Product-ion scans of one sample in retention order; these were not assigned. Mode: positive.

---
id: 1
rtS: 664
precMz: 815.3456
Mz: [125.113, 158.962, 174.942, 226.950, 227.964, 265.978, 272.120, 273.148, 320.875, 338.147, 341.338, 350.822, 390.217, 399.208, 455.317, 472.916, 504.195, 515.916, 534.259, 535.267, 537.933, 547.306, 702.867, 715.416, 747.431, 769.175, 813.561, 813.637]
height: [248, 504, 190, 797, 199, 190, 195, 239, 221, 226, 195, 257, 212, 319, 717, 349, 212, 199, 411, 642, 208, 248, 195, 208, 212, 199, 1000, 301]

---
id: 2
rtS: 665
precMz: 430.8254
Mz: [90.976, 99.040, 116.054, 142.070, 144.098, 149.029, 158.964, 175.150, 194.986, 226.877, 226.952, 227.957, 259.042, 294.935, 311.295, 312.298, 346.208, 362.200, 362.912, 368.229, 371.164, 387.255, 387.331, 388.850, 415.258, 427.287, 429.245, 429.318]
height: [56, 52, 46, 47, 51, 47, 118, 62, 63, 48, 1000, 51, 46, 50, 68, 51, 53, 51, 53, 67, 65, 48, 46, 46, 50, 68, 82, 326]

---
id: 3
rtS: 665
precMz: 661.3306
Mz: [158.969, 172.118, 186.120, 233.118, 239.130, 252.878, 276.927, 311.286, 320.952, 321.205, 321.241, 329.244, 349.194, 350.202, 403.242, 405.223, 430.912, 455.310, 456.397, 456.849, 495.244, 529.409, 595.390, 631.460, 657.356, 658.410, 659.483, 659.568]
height: [527, 714, 582, 593, 495, 549, 560, 571, 560, 505, 516, 582, 549, 472, 681, 901, 516, 670, 484, 736, 495, 472, 1000, 659, 604, 538, 824, 472]

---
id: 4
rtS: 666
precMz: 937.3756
Mz: [226.953, 362.930, 430.921, 438.501, 439.525, 441.296, 442.298, 494.240, 498.910, 519.473, 520.476, 520.571, 521.477, 522.601, 523.592, 526.259, 545.491, 549.246, 553.247, 554.253, 555.253, 566.873, 609.281, 640.285, 762.313, 865.616, 875.292, 934.582]
height: [179, 41, 41, 73, 43, 159, 81, 55, 45, 1000, 418, 47, 45, 122, 51, 55, 44, 52, 54, 61, 58, 81, 44, 62, 42, 44, 43, 60]

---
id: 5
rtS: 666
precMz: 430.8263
Mz: [106.070, 149.025, 150.129, 158.963, 161.127, 186.127, 210.113, 213.150, 226.951, 227.949, 252.874, 261.137, 265.967, 294.945, 311.295, 312.301, 327.203, 351.150, 367.225, 368.227, 371.170, 413.127, 415.254, 428.245, 428.288, 429.278, 429.317]
height: [71, 93, 65, 119, 76, 86, 102, 65, 1000, 113, 93, 67, 76, 84, 123, 99, 67, 74, 58, 56, 74, 67, 145, 56, 97, 71, 245]

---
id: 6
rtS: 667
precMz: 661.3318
Mz: [130.160, 158.968, 184.913, 205.101, 214.150, 226.951, 232.974, 233.072, 240.245, 244.104, 252.871, 261.137, 292.223, 306.254, 349.194, 350.200, 362.924, 371.207, 386.957, 388.277, 395.166, 429.284, 524.821, 577.520, 657.375, 658.368, 658.491, 659.368]
height: [613, 625, 563, 600, 575, 1000, 513, 662, 563, 537, 537, 513, 513, 587, 800, 900, 575, 550, 587, 550, 625, 650, 737, 613, 688, 850, 563, 750]

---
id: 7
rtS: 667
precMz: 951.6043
Mz: [139.146, 142.051, 148.076, 158.968, 226.952, 362.915, 379.214, 381.239, 449.903, 455.281, 455.311, 456.321, 475.133, 489.283, 519.474, 520.476, 521.481, 522.593, 523.592, 591.261, 653.888, 689.330, 916.503, 917.516, 946.767, 948.555, 949.202, 949.597]
height: [51, 41, 43, 43, 68, 41, 41, 43, 40, 43, 110, 39, 41, 41, 1000, 370, 85, 48, 65, 84, 41, 58, 87, 40, 41, 41, 79, 105]

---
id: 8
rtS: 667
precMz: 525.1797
Mz: [158.971, 163.084, 170.963, 184.887, 205.195, 254.280, 268.300, 271.322, 327.207, 332.962, 346.000, 388.854, 394.430, 427.368, 455.314, 456.344, 457.314, 493.557, 497.021, 509.939, 521.477, 522.294, 522.487, 522.595, 523.313, 523.405, 523.502, 523.597]
height: [30, 27, 26, 25, 24, 39, 24, 30, 29, 25, 31, 63, 25, 27, 68, 26, 38, 24, 25, 25, 31, 29, 65, 1000, 51, 29, 25, 543]

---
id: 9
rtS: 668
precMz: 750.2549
Mz: [226.951, 653.318, 693.347, 694.343, 695.343, 696.351, 709.379, 710.382, 711.380, 712.382, 713.387]
height: [12, 13, 16, 20, 20, 10, 1000, 409, 539, 183, 33]

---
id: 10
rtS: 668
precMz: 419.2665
Mz: [125.061, 145.955, 149.020, 150.023, 153.054, 154.057, 194.028, 208.101, 226.950, 261.185, 282.076, 295.142, 339.193, 344.218, 349.187, 351.064, 352.220, 352.844, 353.261, 360.330, 383.235, 384.205, 399.242, 416.263, 417.287, 417.336, 417.365, 419.272]
height: [233, 174, 482, 178, 1000, 270, 159, 189, 274, 189, 163, 163, 170, 215, 278, 163, 189, 167, 219, 241, 181, 170, 185, 181, 244, 156, 156, 426]

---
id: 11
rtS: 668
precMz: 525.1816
Mz: [123.119, 184.888, 219.109, 224.115, 254.284, 255.911, 255.975, 270.316, 271.325, 296.350, 298.361, 311.289, 313.300, 315.166, 320.861, 371.161, 390.228, 455.176, 455.307, 456.834, 458.954, 459.274, 510.050, 522.475, 522.595, 522.799, 523.379, 523.598]
height: [41, 37, 25, 25, 56, 22, 27, 35, 24, 24, 34, 24, 28, 25, 31, 23, 24, 27, 92, 44, 25, 25, 25, 38, 1000, 25, 40, 506]

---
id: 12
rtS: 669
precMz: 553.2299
Mz: [147.123, 214.121, 226.951, 236.050, 254.145, 282.318, 286.314, 294.958, 298.310, 336.188, 366.187, 376.286, 385.145, 419.221, 441.217, 443.220, 472.894, 488.293, 496.715, 497.279, 498.283, 498.351, 498.397, 499.284, 550.625, 551.354, 551.470, 551.635]
height: [54, 43, 77, 43, 49, 50, 43, 48, 48, 48, 47, 47, 62, 45, 188, 63, 43, 44, 52, 1000, 685, 52, 44, 79, 248, 383, 64, 258]

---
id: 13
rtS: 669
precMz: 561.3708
Mz: [97.100, 150.141, 230.102, 251.055, 251.168, 275.161, 378.308, 422.696, 434.243, 435.251, 447.213, 448.210, 454.367, 507.233, 507.272, 517.290, 529.299, 534.258, 535.272, 535.309, 536.277, 547.342, 548.283, 558.442, 558.576, 559.426, 559.504, 559.557]
height: [324, 304, 304, 351, 412, 331, 412, 378, 446, 507, 824, 311, 331, 318, 311, 385, 338, 446, 534, 1000, 351, 554, 304, 628, 500, 351, 358, 304]

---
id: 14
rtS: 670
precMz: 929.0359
Mz: [139.108, 151.131, 191.146, 225.040, 226.950, 270.975, 281.042, 311.293, 320.855, 344.200, 344.710, 355.070, 356.076, 433.778, 441.309, 452.278, 494.565, 495.567, 496.571, 497.580, 517.444, 538.241, 657.915, 774.693, 916.778, 925.839, 926.038, 926.706]
height: [102, 124, 106, 100, 160, 100, 106, 135, 182, 100, 115, 146, 168, 104, 106, 113, 1000, 734, 111, 106, 102, 106, 144, 106, 115, 120, 111, 122]

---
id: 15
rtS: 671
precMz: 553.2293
Mz: [122.093, 180.941, 226.948, 257.184, 259.288, 265.961, 284.912, 311.265, 352.899, 376.293, 385.147, 441.253, 442.225, 471.091, 497.279, 498.280, 499.289, 508.264, 519.343, 521.326, 521.863, 522.490, 538.303, 550.384, 550.625, 551.352, 551.585, 551.630]
height: [67, 34, 94, 34, 42, 51, 37, 34, 55, 35, 52, 35, 45, 36, 1000, 341, 88, 34, 38, 36, 34, 34, 96, 37, 252, 472, 53, 196]

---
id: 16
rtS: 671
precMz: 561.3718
Mz: [122.095, 162.939, 165.064, 185.886, 254.126, 343.226, 349.366, 360.335, 425.140, 435.163, 435.249, 445.217, 447.231, 457.337, 465.175, 507.358, 515.323, 517.245, 524.407, 531.793, 534.265, 535.271, 558.554, 559.114, 559.378, 559.474, 559.504, 559.561]
height: [473, 393, 455, 437, 464, 420, 393, 393, 411, 393, 1000, 402, 473, 446, 509, 473, 420, 634, 411, 437, 634, 786, 705, 402, 393, 848, 607, 919]

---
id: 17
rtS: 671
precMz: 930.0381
Mz: [226.053, 226.952, 249.176, 267.002, 285.020, 315.103, 318.937, 341.018, 434.287, 438.511, 447.113, 459.126, 481.270, 494.563, 495.570, 496.568, 504.377, 537.346, 543.337, 584.880, 635.913, 655.277, 665.316, 675.482, 770.842, 797.789, 864.474, 926.635]
height: [149, 652, 158, 146, 177, 143, 168, 155, 199, 143, 193, 155, 143, 1000, 782, 292, 155, 140, 162, 140, 140, 140, 143, 143, 143, 168, 140, 295]

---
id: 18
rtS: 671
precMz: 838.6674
Mz: [136.113, 158.966, 226.951, 242.087, 243.939, 283.261, 362.924, 375.214, 412.255, 414.265, 421.919, 430.918, 436.942, 449.295, 456.830, 498.901, 560.155, 565.622, 566.892, 566.956, 580.394, 587.279, 608.882, 634.868, 702.858, 771.483, 772.477, 835.489]
height: [149, 155, 1000, 92, 94, 88, 157, 106, 94, 108, 90, 90, 106, 102, 92, 92, 127, 104, 288, 94, 92, 100, 90, 247, 245, 222, 120, 100]

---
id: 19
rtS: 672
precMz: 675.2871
Mz: [116.056, 119.085, 133.102, 135.003, 226.950, 248.174, 265.961, 270.984, 292.134, 401.932, 419.179, 430.911, 442.302, 469.924, 472.911, 474.917, 542.352, 566.908, 640.960, 643.935, 654.442, 665.864, 671.506, 672.420, 672.459, 672.546, 673.390, 673.448]
height: [606, 786, 584, 573, 730, 640, 629, 663, 719, 651, 573, 786, 595, 887, 595, 573, 809, 584, 618, 696, 663, 629, 944, 764, 775, 595, 685, 1000]

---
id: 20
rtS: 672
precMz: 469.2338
Mz: [116.056, 133.093, 172.115, 189.125, 195.139, 200.949, 241.984, 265.961, 268.020, 290.097, 329.174, 381.149, 383.168, 388.276, 395.155, 399.242, 401.269, 425.135, 426.332, 427.231, 427.279, 429.283, 438.308, 452.179, 466.312, 467.197, 467.272, 467.539]
height: [239, 294, 736, 258, 411, 245, 313, 1000, 338, 301, 301, 282, 301, 276, 301, 245, 239, 276, 294, 276, 344, 381, 264, 294, 258, 258, 258, 362]

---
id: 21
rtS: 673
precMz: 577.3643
Mz: [130.062, 130.158, 140.143, 170.960, 173.082, 186.089, 226.957, 243.948, 255.297, 265.960, 273.180, 320.203, 407.186, 441.294, 442.310, 445.035, 450.480, 489.009, 489.432, 492.534, 493.587, 512.304, 536.422, 536.577, 574.353, 575.367, 575.404, 575.501]
height: [218, 223, 190, 213, 199, 237, 218, 228, 251, 256, 436, 242, 199, 431, 194, 265, 247, 190, 592, 199, 209, 204, 228, 275, 213, 493, 583, 1000]

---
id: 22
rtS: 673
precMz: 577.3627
Mz: [130.162, 151.022, 177.113, 205.115, 208.104, 226.955, 243.174, 281.264, 282.314, 306.148, 310.348, 363.170, 366.231, 396.281, 441.292, 489.433, 492.547, 493.556, 536.570, 561.604, 573.844, 574.387, 575.303, 575.375, 575.408, 575.499, 575.570, 575.834]
height: [109, 83, 94, 87, 94, 146, 87, 99, 163, 82, 100, 82, 83, 95, 284, 111, 148, 112, 213, 102, 100, 119, 143, 206, 211, 1000, 145, 83]

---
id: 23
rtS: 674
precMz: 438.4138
Mz: [123.101, 149.031, 177.167, 178.108, 186.214, 210.124, 214.258, 226.946, 235.130, 247.200, 289.172, 300.967, 357.150, 366.167, 371.162, 372.149, 373.399, 389.155, 395.145, 395.244, 397.236, 417.189, 417.982, 434.962, 435.287, 436.284]
height: [658, 605, 618, 645, 539, 539, 500, 1000, 579, 539, 566, 882, 553, 461, 671, 645, 684, 500, 487, 579, 671, 500, 474, 461, 763, 447]

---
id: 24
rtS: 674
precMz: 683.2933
Mz: [150.129, 155.072, 158.964, 216.925, 226.955, 233.990, 244.181, 247.829, 260.159, 283.210, 327.101, 328.092, 330.175, 338.962, 495.282, 536.279, 586.458, 608.330, 613.347, 615.542, 644.316, 645.312, 646.313, 679.920, 680.297, 681.303, 681.416, 683.291]
height: [444, 399, 331, 346, 707, 338, 384, 384, 323, 331, 354, 354, 414, 376, 338, 391, 331, 557, 354, 361, 617, 496, 361, 331, 1000, 827, 519, 368]

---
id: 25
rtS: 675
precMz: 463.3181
Mz: [149.027, 155.194, 158.970, 161.130, 167.031, 191.068, 226.953, 243.942, 249.226, 256.963, 293.177, 326.012, 326.944, 380.276, 381.328, 391.223, 393.208, 394.201, 394.260, 402.314, 403.393, 421.248, 453.866, 460.174, 460.294, 461.170, 461.284, 461.418]
height: [402, 321, 723, 339, 321, 375, 1000, 375, 330, 348, 438, 366, 330, 455, 420, 348, 411, 357, 420, 330, 429, 339, 348, 438, 375, 393, 696, 518]

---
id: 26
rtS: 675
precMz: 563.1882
Mz: [130.157, 150.132, 158.963, 222.189, 226.952, 294.941, 320.232, 357.143, 362.928, 365.243, 426.279, 430.911, 433.211, 435.260, 436.255, 447.221, 461.233, 474.236, 507.274, 517.276, 534.258, 535.261, 553.818, 560.434, 560.554, 561.292, 561.385, 561.483]
height: [230, 178, 348, 99, 484, 120, 103, 168, 471, 127, 103, 252, 239, 170, 108, 262, 226, 110, 168, 112, 101, 271, 127, 161, 108, 159, 288, 1000]

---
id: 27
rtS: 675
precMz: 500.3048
Mz: [90.978, 150.129, 158.963, 159.030, 184.892, 196.133, 208.961, 209.107, 226.952, 227.956, 265.965, 294.945, 301.926, 305.164, 316.185, 320.217, 325.082, 362.924, 395.731, 411.285, 441.290, 448.367, 456.321, 461.362, 496.572, 496.823, 497.287, 497.575]
height: [66, 63, 101, 72, 63, 65, 62, 65, 1000, 182, 63, 86, 93, 121, 75, 125, 60, 200, 63, 65, 59, 60, 59, 65, 92, 86, 118, 276]

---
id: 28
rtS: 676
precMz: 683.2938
Mz: [120.991, 162.132, 210.058, 226.950, 263.131, 268.214, 290.854, 297.283, 307.202, 309.165, 324.193, 345.157, 391.810, 439.349, 483.336, 484.374, 494.278, 565.271, 608.350, 610.363, 618.440, 618.474, 638.479, 640.457, 646.322, 680.318, 681.297, 681.358]
height: [469, 352, 430, 1000, 359, 391, 398, 359, 383, 359, 383, 375, 367, 367, 438, 367, 430, 438, 594, 414, 406, 375, 383, 398, 422, 750, 860, 750]

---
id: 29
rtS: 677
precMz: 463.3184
Mz: [112.118, 149.988, 158.967, 175.097, 178.122, 226.954, 235.228, 267.117, 275.158, 306.135, 309.284, 315.174, 337.163, 348.091, 393.205, 414.378, 416.384, 419.311, 430.088, 445.107, 446.117, 461.254, 461.393]
height: [445, 505, 960, 416, 416, 1000, 445, 515, 376, 495, 396, 356, 366, 386, 307, 366, 396, 426, 346, 356, 297, 475, 356]

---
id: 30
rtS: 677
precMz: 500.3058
Mz: [127.151, 158.964, 162.056, 184.884, 226.790, 226.953, 227.951, 252.878, 265.960, 294.942, 295.196, 306.257, 320.219, 362.925, 373.158, 375.110, 416.943, 432.965, 435.290, 437.237, 443.337, 484.216, 496.568, 497.265, 497.310, 497.368, 497.574, 498.409]
height: [112, 342, 110, 96, 105, 1000, 115, 112, 151, 175, 127, 96, 598, 208, 115, 96, 96, 101, 112, 112, 134, 101, 304, 141, 136, 96, 519, 98]

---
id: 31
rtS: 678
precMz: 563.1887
Mz: [105.074, 130.162, 150.127, 158.964, 165.963, 226.949, 284.297, 294.938, 334.198, 362.926, 430.912, 433.219, 435.250, 447.213, 448.215, 461.232, 462.239, 510.554, 521.235, 522.564, 535.266, 535.308, 536.303, 560.423, 561.280, 561.311, 561.398, 561.483]
height: [265, 250, 481, 652, 250, 662, 250, 485, 260, 328, 505, 255, 328, 505, 289, 348, 260, 284, 280, 280, 284, 539, 319, 397, 314, 490, 765, 1000]

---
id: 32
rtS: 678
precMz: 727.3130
Mz: [150.063, 159.106, 176.992, 189.087, 243.941, 270.117, 283.972, 293.204, 303.155, 305.171, 307.090, 329.247, 427.187, 455.308, 457.298, 521.930, 601.323, 645.483, 669.634, 683.403, 685.400, 685.434, 686.434, 692.448, 697.389, 723.483, 724.608, 725.519]
height: [323, 335, 280, 317, 286, 304, 280, 292, 335, 528, 360, 286, 298, 298, 335, 298, 311, 292, 286, 323, 304, 379, 1000, 286, 304, 360, 304, 416]

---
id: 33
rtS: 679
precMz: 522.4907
Mz: [122.099, 148.107, 150.132, 184.889, 187.147, 208.038, 226.946, 240.265, 270.313, 272.323, 282.311, 300.986, 304.261, 317.957, 319.239, 329.240, 340.257, 362.771, 388.847, 441.328, 455.309, 479.385, 480.218, 490.282, 519.560, 520.331, 520.431, 520.570]
height: [325, 260, 292, 279, 273, 331, 279, 266, 1000, 260, 266, 312, 325, 273, 279, 279, 266, 260, 260, 357, 461, 266, 273, 370, 526, 442, 370, 844]

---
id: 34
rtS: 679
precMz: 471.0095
Mz: [99.077, 108.915, 116.053, 117.051, 129.994, 139.115, 158.960, 172.115, 187.057, 197.976, 200.860, 225.007, 226.951, 228.237, 232.987, 252.871, 265.954, 268.292, 302.182, 311.286, 395.724, 402.961, 425.293, 427.289, 441.771, 468.291, 469.327, 469.385]
height: [73, 69, 163, 94, 88, 92, 139, 77, 110, 96, 71, 86, 125, 84, 77, 86, 135, 81, 94, 79, 73, 90, 77, 101, 118, 97, 1000, 133]

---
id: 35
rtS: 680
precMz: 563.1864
Mz: [150.129, 158.964, 176.025, 226.950, 232.183, 263.128, 282.294, 284.297, 294.941, 362.921, 362.972, 417.715, 430.910, 434.245, 492.559, 495.181, 501.396, 508.282, 529.344, 534.250, 534.287, 535.269, 536.278, 560.324, 561.340, 561.393, 561.487, 561.524]
height: [257, 425, 208, 766, 270, 212, 208, 217, 354, 1000, 204, 270, 854, 252, 212, 234, 234, 239, 279, 288, 221, 451, 310, 319, 301, 553, 482, 270]

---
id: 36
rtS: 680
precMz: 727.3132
Mz: [171.060, 189.087, 226.954, 294.992, 340.323, 362.926, 371.168, 385.189, 402.187, 457.328, 482.296, 485.342, 524.922, 529.253, 535.267, 537.272, 567.488, 593.337, 640.447, 641.954, 658.312, 683.394, 685.434, 686.440, 708.120, 722.821, 725.401, 725.799]
height: [197, 197, 394, 221, 202, 300, 244, 211, 202, 197, 202, 197, 258, 230, 319, 235, 235, 277, 211, 230, 239, 296, 624, 282, 221, 268, 1000, 211]

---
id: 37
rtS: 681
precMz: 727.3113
Mz: [122.097, 158.965, 199.070, 199.101, 208.064, 226.951, 283.211, 300.207, 305.167, 323.180, 325.147, 366.015, 371.185, 398.234, 456.858, 479.377, 534.267, 535.272, 536.268, 544.873, 683.416, 684.426, 685.433, 686.437, 690.285, 723.451, 723.989, 725.406]
height: [281, 262, 169, 192, 169, 235, 159, 172, 182, 166, 186, 159, 179, 159, 172, 186, 245, 553, 547, 182, 239, 162, 311, 275, 212, 169, 179, 1000]

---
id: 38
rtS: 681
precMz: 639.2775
Mz: [122.095, 123.128, 129.989, 191.146, 215.089, 232.071, 239.170, 243.939, 273.086, 283.266, 299.232, 309.179, 311.293, 325.323, 349.898, 362.305, 365.821, 371.097, 435.171, 450.515, 506.082, 569.317, 572.920, 589.732, 599.395, 636.351, 637.360, 637.555]
height: [485, 436, 495, 436, 436, 436, 465, 446, 436, 842, 436, 436, 793, 456, 495, 436, 465, 495, 436, 525, 436, 951, 485, 505, 436, 634, 802, 1000]

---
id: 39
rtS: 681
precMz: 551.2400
Mz: [130.158, 150.127, 155.063, 187.090, 199.174, 214.156, 219.133, 226.950, 263.157, 291.924, 297.179, 297.335, 324.251, 326.254, 328.926, 335.185, 415.327, 464.515, 471.164, 481.260, 482.246, 509.341, 520.813, 549.227, 549.293, 549.334, 549.376, 549.432]
height: [964, 500, 400, 491, 455, 546, 382, 500, 436, 500, 718, 446, 991, 464, 418, 436, 473, 555, 400, 1000, 400, 409, 482, 464, 400, 536, 573, 618]

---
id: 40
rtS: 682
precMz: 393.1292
Mz: [158.961, 195.119, 204.082, 226.954, 228.953, 255.243, 257.107, 259.121, 265.960, 325.072, 325.958, 333.209, 346.778, 349.191, 351.157, 362.187, 390.268, 391.258]
height: [1000, 546, 468, 584, 532, 455, 546, 468, 455, 598, 584, 468, 572, 650, 559, 662, 935, 922]

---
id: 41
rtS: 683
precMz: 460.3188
Mz: [144.102, 155.107, 158.964, 180.103, 189.052, 206.191, 226.950, 316.843, 323.112, 325.064, 346.781, 348.013, 352.284, 353.286, 371.165, 378.899, 389.230, 393.216, 394.211, 419.313, 421.391, 444.423, 453.814, 457.229, 458.290, 458.379, 458.466, 460.325]
height: [600, 447, 529, 600, 506, 447, 682, 482, 447, 553, 412, 412, 729, 588, 518, 412, 471, 1000, 882, 424, 447, 541, 459, 447, 518, 541, 600, 706]

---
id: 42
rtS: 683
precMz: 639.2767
Mz: [122.095, 129.985, 150.126, 165.013, 165.131, 197.109, 217.994, 232.981, 283.260, 301.218, 315.159, 362.928, 364.927, 377.147, 447.907, 498.899, 506.944, 516.357, 532.287, 558.567, 561.284, 569.319, 609.283, 635.480, 636.330, 636.424, 636.495, 637.374]
height: [645, 645, 711, 790, 619, 671, 605, 592, 697, 592, 592, 619, 908, 605, 1000, 671, 684, 605, 737, 763, 868, 776, 671, 671, 737, 658, 645, 658]

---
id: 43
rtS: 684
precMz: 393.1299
Mz: [150.031, 166.082, 166.980, 171.118, 197.207, 217.099, 226.949, 270.971, 285.133, 305.147, 346.278, 351.149, 354.727, 362.706, 390.226, 390.260, 391.186, 391.265]
height: [429, 691, 429, 512, 440, 666, 833, 417, 560, 440, 452, 476, 417, 583, 1000, 643, 619, 881]

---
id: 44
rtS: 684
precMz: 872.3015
Mz: [156.989, 226.950, 239.958, 265.958, 301.214, 331.207, 334.977, 350.874, 362.922, 379.930, 388.853, 390.928, 441.295, 442.305, 455.311, 488.255, 494.561, 498.900, 552.540, 579.228, 609.278, 651.258, 653.260, 654.268, 836.501, 838.505, 868.668, 869.722]
height: [313, 721, 358, 385, 302, 291, 352, 296, 447, 335, 291, 330, 950, 525, 816, 408, 307, 330, 285, 296, 285, 1000, 670, 358, 352, 324, 425, 374]

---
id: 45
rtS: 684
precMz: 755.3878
Mz: [169.059, 219.091, 226.954, 263.124, 265.968, 282.147, 311.204, 346.246, 369.246, 381.200, 385.231, 428.248, 429.267, 433.213, 441.309, 474.929, 494.549, 523.231, 683.938, 709.379, 710.322, 710.376, 711.378, 712.378, 713.381, 714.371, 752.578, 753.498]
height: [116, 122, 122, 118, 102, 109, 111, 118, 138, 105, 107, 109, 125, 120, 125, 107, 136, 109, 114, 180, 105, 486, 1000, 724, 229, 180, 105, 129]

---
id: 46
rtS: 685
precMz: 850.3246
Mz: [226.952, 288.230, 313.294, 383.214, 392.252, 420.320, 422.344, 461.366, 484.298, 486.297, 494.569, 516.336, 520.326, 521.320, 537.391, 583.872, 584.331, 618.372, 800.461, 801.447, 802.452, 832.485, 833.488, 834.489, 835.487, 836.486, 847.504, 847.563]
height: [113, 98, 47, 50, 53, 50, 47, 48, 112, 49, 59, 56, 51, 47, 62, 63, 56, 87, 98, 50, 50, 1000, 519, 486, 195, 80, 61, 59]

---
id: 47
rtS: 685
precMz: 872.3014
Mz: [195.072, 226.950, 242.136, 242.930, 255.129, 362.972, 430.914, 441.297, 442.301, 455.313, 456.313, 465.226, 480.829, 494.565, 566.883, 626.385, 651.259, 652.253, 653.264, 716.411, 719.445, 792.507, 814.519, 836.493, 836.559, 837.498, 857.269, 868.767]
height: [262, 423, 262, 252, 248, 248, 282, 388, 539, 646, 398, 301, 291, 316, 301, 291, 1000, 354, 335, 306, 320, 272, 277, 553, 340, 359, 296, 252]

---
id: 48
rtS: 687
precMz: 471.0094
Mz: [90.976, 114.037, 116.055, 129.986, 172.115, 177.106, 265.962, 270.029, 288.029, 297.166, 300.966, 308.207, 313.773, 315.160, 316.801, 334.144, 337.279, 351.344, 401.202, 442.428, 451.368, 467.788, 468.245, 468.298, 469.239, 469.322, 469.386, 471.013]
height: [221, 165, 191, 165, 405, 184, 390, 195, 206, 165, 139, 135, 150, 135, 154, 146, 184, 146, 169, 169, 142, 154, 169, 217, 228, 1000, 180, 195]

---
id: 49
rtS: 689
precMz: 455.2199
Mz: [127.149, 129.989, 144.100, 172.110, 173.082, 189.098, 200.237, 217.099, 269.196, 270.863, 352.283, 371.177, 376.239, 384.967, 385.178, 385.230, 386.299, 412.141, 412.905, 413.267, 435.383, 437.253, 452.305, 452.358, 452.518, 453.256, 453.306, 453.524]
height: [76, 58, 65, 64, 58, 74, 67, 70, 70, 58, 100, 64, 64, 62, 58, 91, 58, 71, 79, 209, 79, 61, 59, 58, 1000, 59, 144, 604]

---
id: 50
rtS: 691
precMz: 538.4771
Mz: [95.083, 108.079, 122.096, 133.068, 135.001, 184.894, 199.165, 201.040, 226.950, 228.234, 254.282, 265.961, 268.997, 326.329, 331.127, 394.450, 446.881, 451.203, 469.916, 492.558, 495.335, 507.295, 509.359, 520.548, 535.336, 535.462, 536.460, 536.574]
height: [77, 75, 140, 79, 81, 124, 74, 83, 129, 77, 178, 244, 81, 81, 77, 81, 77, 75, 81, 77, 74, 90, 84, 95, 88, 374, 111, 1000]

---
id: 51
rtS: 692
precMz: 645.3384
Mz: [139.036, 158.962, 175.954, 193.126, 217.111, 226.950, 235.126, 238.149, 247.170, 281.847, 334.195, 371.160, 393.215, 397.258, 406.216, 409.291, 430.912, 433.235, 473.113, 541.483, 577.501, 611.409, 641.585, 642.394, 642.969, 643.370, 643.411, 643.490]
height: [586, 897, 586, 701, 586, 575, 1000, 506, 540, 540, 644, 747, 529, 655, 598, 517, 540, 609, 632, 529, 552, 598, 759, 920, 517, 759, 770, 529]

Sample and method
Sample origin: Cyanobacteria
MS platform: maXis
Preparation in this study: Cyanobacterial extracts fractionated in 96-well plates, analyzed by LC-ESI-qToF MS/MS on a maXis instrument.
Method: LC-ESI-qToF MS/MS, maXis
Study: Cyanobacteria
